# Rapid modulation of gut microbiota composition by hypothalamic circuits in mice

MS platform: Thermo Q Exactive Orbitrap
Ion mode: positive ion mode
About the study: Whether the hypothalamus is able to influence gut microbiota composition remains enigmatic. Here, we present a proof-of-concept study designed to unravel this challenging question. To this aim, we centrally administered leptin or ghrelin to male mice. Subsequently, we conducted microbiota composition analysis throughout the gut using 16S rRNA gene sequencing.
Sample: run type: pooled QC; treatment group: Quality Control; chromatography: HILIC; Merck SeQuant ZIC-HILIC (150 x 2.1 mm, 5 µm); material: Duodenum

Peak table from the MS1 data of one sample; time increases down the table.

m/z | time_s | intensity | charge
352.2959 | 814 | 7.7e4 | -
186.0873 | 814 | 4.4e4 | -
83.0581 | 818 | 5.1e5 | -
138.1025 | 818 | 4.1e5 | -
163.0712 | 818 | 3.6e5 | -
368.2290 | 818 | 2.1e5 | -
81.0482 | 818 | 1.1e5 | -
81.0255 | 818 | 6.4e4 | -
145.1081 | 818 | 2.4e4 | -
132.0768 | 821 | 1.2e6 | 1
387.2709 | 821 | 2.8e5 | -
138.0581 | 821 | 1.8e5 | -
608.0889 | 821 | 1.4e5 | -
625.1154 | 821 | 1.2e5 | -
630.0705 | 821 | 9.0e4 | -
74.0601 | 824 | 1.3e6 | -
110.0201 | 824 | 1.2e5 | -
430.3021 | 824 | 5.2e4 | -
147.9836 | 824 | 3.1e4 | -
216.1957 | 824 | 2.6e4 | -
261.1191 | 827 | 3.6e5 | -
283.1013 | 827 | 1.7e5 | -
456.3178 | 827 | 1.0e5 | 1
372.2241 | 827 | 8.0e4 | -
542.0682 | 827 | 7.7e4 | -
171.1127 | 827 | 3.6e4 | -
437.2506 | 831 | 2.7e5 | -
374.1820 | 831 | 1.4e5 | -
348.0700 | 831 | 1.0e5 | -
324.0588 | 831 | 7.9e4 | -
182.0924 | 831 | 5.2e4 | -
217.1047 | 831 | 3.7e4 | -
113.1073 | 831 | 2.7e4 | -
212.1029 | 831 | 2.4e4 | -
139.1191 | 834 | 1.4e6 | -
141.1135 | 834 | 1.0e6 | -
62.0603 | 834 | 8.7e5 | -
123.0553 | 834 | 7.9e5 | -
72.0809 | 834 | 6.0e5 | -
215.1389 | 834 | 1.7e5 | -
128.0818 | 834 | 1.7e5 | -
175.1074 | 834 | 1.6e5 | -
75.0571 | 834 | 1.5e5 | -
110.0600 | 834 | 1.4e5 | -
229.1545 | 834 | 1.3e5 | -
114.1276 | 834 | 1.1e5 | -
75.0634 | 834 | 1.1e5 | -
161.1073 | 834 | 9.7e4 | -
204.0867 | 834 | 9.5e4 | -
228.1956 | 834 | 8.9e4 | -
217.1545 | 834 | 8.3e4 | -
121.0761 | 834 | 7.3e4 | -
105.0699 | 834 | 6.7e4 | -
147.1153 | 834 | 6.4e4 | -
292.2267 | 834 | 6.2e4 | -
127.0503 | 834 | 5.8e4 | -
128.1433 | 834 | 5.4e4 | -
81.0337 | 834 | 4.7e4 | -
210.1124 | 834 | 4.6e4 | -
158.0812 | 834 | 4.6e4 | -
138.0550 | 834 | 4.3e4 | -
167.0814 | 834 | 4.3e4 | -
234.9564 | 834 | 4.0e4 | -
166.1226 | 834 | 4.0e4 | -
122.0682 | 834 | 3.8e4 | -
136.0427 | 834 | 3.7e4 | -
170.1175 | 834 | 3.2e4 | -
112.0393 | 834 | 3.2e4 | -
164.1070 | 834 | 3.0e4 | -
188.0917 | 834 | 3.0e4 | -
355.3395 | 834 | 3.0e4 | -
174.1237 | 834 | 2.9e4 | -
271.0743 | 834 | 2.8e4 | -
172.0967 | 834 | 2.7e4 | -
193.0819 | 837 | 7.2e5 | -
234.1083 | 837 | 5.5e5 | -
256.0901 | 837 | 2.5e5 | -
560.3192 | 837 | 6.9e4 | -
93.0651 | 837 | 6.7e4 | -
190.1437 | 837 | 6.0e4 | -
294.1293 | 837 | 5.2e4 | -
127.0325 | 837 | 4.9e4 | -
158.9220 | 837 | 4.3e4 | -
400.2952 | 837 | 3.9e4 | -
380.3266 | 837 | 3.8e4 | -
173.0434 | 837 | 3.4e4 | -
121.0811 | 837 | 3.2e4 | -
476.3062 | 837 | 3.1e4 | -
204.1230 | 837 | 3.0e4 | -
400.3204 | 837 | 3.0e4 | -
635.5429 | 837 | 2.5e4 | -
227.1250 | 840 | 6.4e5 | -
303.1449 | 840 | 2.6e5 | -
245.1858 | 840 | 1.8e5 | -
148.9934 | 840 | 1.6e5 | -
387.2711 | 840 | 1.4e5 | -
345.2494 | 840 | 6.7e4 | -
165.9255 | 840 | 4.5e4 | -
132.0032 | 840 | 4.2e4 | -
115.0502 | 840 | 3.5e4 | -
202.1549 | 840 | 2.5e4 | -
107.9668 | 843 | 4.4e5 | -
114.0625 | 843 | 4.1e5 | -
140.0818 | 843 | 1.0e5 | -
158.9640 | 843 | 9.4e4 | -
142.0264 | 843 | 8.9e4 | -
123.9408 | 843 | 8.6e4 | -
152.0220 | 843 | 6.0e4 | -
227.9255 | 843 | 5.2e4 | -
164.9300 | 843 | 4.7e4 | -
183.9746 | 843 | 4.5e4 | -
95.0573 | 843 | 4.5e4 | -
241.0016 | 843 | 3.8e4 | -
300.2894 | 843 | 3.7e4 | -
164.0082 | 843 | 3.2e4 | -
144.9821 | 847 | 1.3e6 | -
136.0482 | 847 | 4.3e5 | -
359.2650 | 847 | 3.0e5 | 1
142.9481 | 847 | 2.2e5 | -
334.6625 | 847 | 1.4e5 | -
209.9460 | 847 | 9.4e4 | -
133.0970 | 847 | 7.9e4 | -
391.2365 | 847 | 6.6e4 | -
175.9542 | 847 | 6.0e4 | -
114.0758 | 847 | 4.4e4 | -
90.0943 | 847 | 3.6e4 | -
181.0144 | 847 | 3.0e4 | -
222.1343 | 847 | 2.5e4 | -
83.0580 | 850 | 4.2e5 | -
220.0927 | 850 | 2.0e5 | -
460.3127 | 850 | 1.7e5 | -
456.2927 | 850 | 1.2e5 | -
80.9480 | 850 | 9.2e4 | -
242.0745 | 850 | 6.5e4 | -
228.1284 | 850 | 5.1e4 | -
90.0885 | 850 | 3.5e4 | -
362.7587 | 853 | 4.5e4 | -
486.3028 | 853 | 3.5e4 | -
79.9898 | 856 | 6.7e5 | -
370.2083 | 856 | 8.3e4 | -
192.9444 | 856 | 6.6e4 | -
256.1752 | 856 | 4.1e4 | -
299.1828 | 856 | 3.3e4 | -
342.1559 | 859 | 2.4e5 | -
684.2553 | 859 | 7.8e4 | -
199.9752 | 859 | 6.7e4 | -
689.2102 | 859 | 5.2e4 | -
135.0028 | 859 | 4.3e4 | -
172.9563 | 859 | 4.1e4 | -
121.9744 | 859 | 3.3e4 | -
159.1241 | 859 | 2.8e4 | -
90.9767 | 863 | 1.4e5 | -
373.2553 | 863 | 1.2e5 | -
331.2334 | 863 | 4.6e4 | -
213.9828 | 863 | 4.0e4 | -
269.1607 | 866 | 3.8e5 | -
340.1976 | 866 | 2.7e5 | -
287.1170 | 869 | 6.2e5 | 1
142.9386 | 869 | 5.1e4 | -
185.0920 | 869 | 3.7e4 | -
114.0997 | 872 | 1.1e5 | -
326.1818 | 872 | 7.2e4 | -
361.2439 | 872 | 3.5e4 | -
121.0760 | 872 | 3.0e4 | -
184.0666 | 879 | 1.1e6 | -
184.0625 | 879 | 4.7e5 | -
384.7717 | 879 | 3.1e5 | 2
83.0811 | 879 | 1.9e5 | -
297.5881 | 879 | 1.7e5 | -
427.1053 | 879 | 1.2e5 | -
97.0396 | 879 | 7.4e4 | -
770.8466 | 879 | 7.0e4 | -
441.1748 | 879 | 5.7e4 | -
195.1128 | 879 | 3.3e4 | -
389.1208 | 882 | 1.4e6 | 1
550.2051 | 882 | 1.3e6 | 1
297.1319 | 882 | 7.4e5 | -
185.0707 | 882 | 5.1e5 | -
222.0290 | 882 | 4.8e5 | -
124.9997 | 882 | 3.9e5 | -
131.0815 | 882 | 2.9e5 | -
572.1872 | 882 | 2.5e5 | -
117.0658 | 882 | 2.1e5 | -
150.0763 | 882 | 2.0e5 | -
469.6632 | 882 | 1.8e5 | -
561.1965 | 882 | 1.7e5 | -
480.6544 | 882 | 1.5e5 | -
92.0592 | 882 | 1.5e5 | -
302.5656 | 882 | 1.4e5 | -
98.9837 | 882 | 1.3e5 | -
166.0263 | 882 | 1.3e5 | -
359.2398 | 882 | 1.1e5 | -
394.0987 | 882 | 1.1e5 | -
474.2660 | 882 | 1.0e5 | -
87.0441 | 882 | 1.0e5 | -
137.0652 | 882 | 7.1e4 | -
405.0935 | 882 | 6.9e4 | -
165.1022 | 882 | 5.3e4 | -
140.0107 | 882 | 5.3e4 | -
415.1753 | 882 | 5.2e4 | -
